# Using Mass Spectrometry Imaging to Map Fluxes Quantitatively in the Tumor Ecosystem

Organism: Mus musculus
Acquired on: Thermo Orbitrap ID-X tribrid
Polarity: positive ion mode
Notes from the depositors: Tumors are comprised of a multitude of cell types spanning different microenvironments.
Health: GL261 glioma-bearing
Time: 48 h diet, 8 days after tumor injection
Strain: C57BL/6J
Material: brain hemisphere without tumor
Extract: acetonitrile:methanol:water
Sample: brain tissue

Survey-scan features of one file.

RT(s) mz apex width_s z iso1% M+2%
35 92.036 2.4e5 11 - - -
37 92.037 8.0e5 16 1 5 -
37 212.095 3.5e5 8 1 6 3
37 81.045 1.7e5 14 1 4 -
37 91.029 1.6e5 16 1 11 -
37 122.096 1.5e5 13 - - -
37 144.982 7.1e4 8 - - -
39 304.300 9.7e4 11 1 20 -
40 788.544 3.5e5 10 1 49 -
40 766.559 3.1e5 7 - - -
40 884.543 2.6e5 10 1 68 -
40 816.575 2.0e5 7 - - -
40 92.949 1.7e5 9 - - -
40 577.519 1.3e5 7 - - -
40 627.535 1.1e5 9 1 37 -
42 836.543 4.3e6 10 1 50 13
42 790.559 2.6e5 10 - - -
42 812.544 2.0e5 9 1 63 -
42 762.528 9.7e4 10 1 42 -
44 662.572 3.1e5 5 - - -
44 834.528 2.3e5 8 1 29 -
44 876.559 1.5e5 8 - - -
44 880.512 1.3e5 7 - - -
44 488.395 7.4e4 8 - - -
46 427.378 1.9e7 10 1 27 3
46 782.569 1.3e7 13 1 48 10
46 806.569 1.2e7 12 1 53 -
46 810.600 9.7e6 12 1 47 11
46 444.405 7.8e6 10 1 30 3
46 788.616 5.5e6 12 1 51 13
46 834.600 4.9e6 12 1 49 12
46 786.601 4.0e6 12 1 49 -
46 832.585 2.6e6 12 1 58 -
46 792.554 2.2e6 8 1 54 12
46 748.528 1.5e6 8 1 41 -
46 764.522 1.4e6 8 1 45 27
46 768.554 1.2e6 8 1 41 17
46 776.559 9.0e5 8 1 63 14
46 774.543 7.3e5 8 1 61 -
46 680.480 6.0e5 7 1 49 -
46 86.952 5.3e5 12 - - -
46 750.543 5.1e5 8 1 50 -
46 315.253 4.6e5 10 1 18 -
46 89.618 4.6e5 10 - - -
46 752.559 4.6e5 8 1 56 -
46 746.606 4.2e5 13 1 42 -
46 790.538 4.2e5 10 1 59 -
46 663.454 4.0e5 7 1 43 -
46 724.528 3.8e5 8 - - -
46 746.570 3.8e5 13 1 40 8
46 173.476 3.7e5 7 - - -
46 90.066 3.5e5 10 - - -
46 203.128 3.4e5 10 - - -
46 838.631 3.4e5 12 - - -
46 774.601 3.3e5 12 1 29 -
46 725.531 3.0e5 7 - - -
46 780.554 2.9e5 10 1 40 -
46 464.358 2.8e5 12 - - -
46 796.585 2.5e5 8 1 41 -
46 740.523 2.4e5 10 1 63 -
46 854.569 2.4e5 8 1 54 -
46 728.560 2.4e5 7 1 61 -
46 89.730 2.0e5 8 - - -
46 814.632 1.9e5 12 1 73 -
46 87.063 1.9e5 10 - - -
46 878.569 1.9e5 10 1 76 -
46 860.616 1.8e5 8 - - -
46 744.554 1.8e5 8 1 63 -
46 92.733 1.8e5 7 - - -
46 820.585 1.7e5 7 1 44 -
46 87.624 1.7e5 10 - - -
46 804.554 1.7e5 12 - - -
46 90.178 1.5e5 5 - - -
46 807.548 1.5e5 10 - - -
46 870.775 1.4e5 7 - - -
46 84.732 1.3e5 8 - - -
46 718.538 1.3e5 7 - - -
46 89.842 1.3e5 5 - - -
46 840.553 1.3e5 5 - - -
46 87.400 1.1e5 7 - - -
46 831.573 1.0e5 13 - - -
46 81.730 1.0e5 10 - - -
46 87.735 7.1e4 8 - - -
46 794.606 7.0e4 10 - - -
46 106.844 7.0e4 10 - - -
47 760.585 3.6e7 13 1 47 11
47 734.570 8.7e6 13 1 46 12
47 732.554 2.8e6 15 1 42 5
47 758.570 2.2e6 13 1 58 58
47 84.509 1.5e6 13 - - -
47 84.621 7.0e5 13 - - -
47 706.539 4.5e5 15 1 36 -
47 782.547 3.8e5 13 1 26 -
47 81.618 3.4e5 12 - - -
47 185.117 1.3e5 12 - - -
47 810.565 1.1e5 8 - - -
47 756.554 1.1e5 12 - - -
47 720.554 1.1e5 17 - - -
47 190.145 9.3e4 13 - - -
47 744.591 9.0e4 8 - - -
